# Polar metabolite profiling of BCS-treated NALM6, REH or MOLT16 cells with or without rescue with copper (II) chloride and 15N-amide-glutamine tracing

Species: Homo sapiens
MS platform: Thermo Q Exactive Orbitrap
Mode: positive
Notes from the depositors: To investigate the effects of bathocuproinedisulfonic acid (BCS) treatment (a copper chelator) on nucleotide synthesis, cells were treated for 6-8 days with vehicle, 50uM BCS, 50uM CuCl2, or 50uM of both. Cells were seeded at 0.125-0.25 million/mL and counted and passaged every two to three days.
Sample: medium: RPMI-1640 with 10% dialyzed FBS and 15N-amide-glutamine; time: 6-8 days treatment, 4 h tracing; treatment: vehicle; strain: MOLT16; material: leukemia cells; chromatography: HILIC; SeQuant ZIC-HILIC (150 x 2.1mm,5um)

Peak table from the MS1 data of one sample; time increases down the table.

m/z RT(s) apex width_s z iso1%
205.090 360 9.8e4 6 - -
228.098 360 8.5e4 16 - -
267.083 360 8.2e4 7 - -
225.087 361 7.8e5 29 - -
459.069 361 2.8e5 36 - -
339.025 361 1.7e5 73 - -
310.110 361 1.4e5 86 - -
502.244 361 1.1e5 23 - -
284.294 361 8.4e4 17 - -
461.206 361 7.9e4 12 - -
173.056 363 5.3e5 35 - -
277.102 363 3.2e5 23 - -
209.092 363 2.6e5 22 - -
348.993 363 1.5e5 61 - -
329.004 363 1.2e5 118 - -
350.001 363 1.2e5 23 - -
288.070 363 1.1e5 20 - -
321.091 363 9.4e4 15 - -
681.478 363 9.2e4 68 - -
133.076 363 7.7e4 12 - -
335.014 364 3.4e5 68 - -
679.005 364 2.8e5 55 - -
299.122 364 2.3e5 22 - -
219.057 364 1.5e5 84 - -
173.045 364 1.2e5 26 - -
184.108 364 1.2e5 16 - -
120.070 364 1.1e5 13 - -
317.133 364 1.1e5 19 - -
722.506 364 8.5e4 26 - -
164.092 366 4.5e5 20 - -
272.123 366 2.8e5 46 - -
734.566 366 2.0e5 54 - -
391.106 366 1.6e5 45 - -
392.090 366 1.4e5 35 - -
246.060 366 9.6e4 23 - -
226.090 366 9.6e4 12 - -
331.112 367 3.6e5 108 - -
300.063 367 2.2e5 43 - -
255.097 367 1.6e5 76 - -
251.185 367 1.1e5 87 - -
270.315 367 1.0e5 29 - -
450.932 369 4.5e5 52 - -
216.087 369 3.2e5 39 - -
146.060 369 1.9e5 17 - -
292.113 369 1.9e5 64 - -
143.034 369 1.6e5 38 - -
125.023 369 1.6e5 29 - -
576.003 369 1.2e5 54 - -
320.022 369 1.1e5 32 - -
733.000 369 1.0e5 12 - -
720.586 369 1.0e5 51 - -
214.180 369 9.5e4 63 - -
118.065 370 1.5e5 48 - -
161.064 370 1.3e5 12 - -
172.142 370 9.6e4 42 - -
132.081 370 9.1e4 14 - -
211.169 370 8.7e4 13 - -
246.097 370 7.4e4 16 - -
193.054 372 1.6e5 36 - -
202.083 372 1.1e5 20 - -
151.058 372 1.1e5 15 - -
155.034 372 1.0e5 64 - -
297.134 372 1.0e5 12 - -
245.193 372 1.0e5 79 - -
137.035 372 9.1e4 17 - -
113.023 373 8.2e5 28 - -
217.082 373 7.2e5 41 - -
131.034 373 1.6e5 41 - -
550.007 373 9.5e4 16 - -
358.367 373 9.3e4 10 - -
403.116 373 8.5e4 12 - -
318.081 373 8.1e4 28 - -
152.054 375 6.8e5 20 - -
104.053 375 6.6e5 22 - -
556.031 375 4.9e5 26 1 19
72.044 375 4.8e5 45 - -
137.045 375 4.3e5 20 - -
157.072 375 1.9e5 22 - -
159.092 375 1.3e5 22 - -
144.081 375 1.3e5 14 - -
466.907 375 1.1e5 33 - -
120.062 375 1.1e5 22 - -
281.139 375 9.0e4 29 - -
391.134 375 8.4e4 13 - -
151.062 376 7.0e5 23 - -
155.075 376 1.7e5 20 - -
273.107 376 1.6e5 55 - -
320.068 376 1.4e5 33 - -
549.014 376 1.1e5 35 - -
140.045 377 3.8e5 19 - -
210.061 377 2.8e5 28 - -
102.051 377 1.7e5 32 - -
120.061 377 1.6e5 58 - -
172.116 377 9.6e4 68 - -
391.043 377 8.2e4 10 - -
131.082 379 7.2e5 60 - -
283.091 379 4.4e5 19 - -
130.159 379 2.0e5 46 - -
240.050 379 1.6e5 35 - -
107.066 379 1.4e5 22 - -
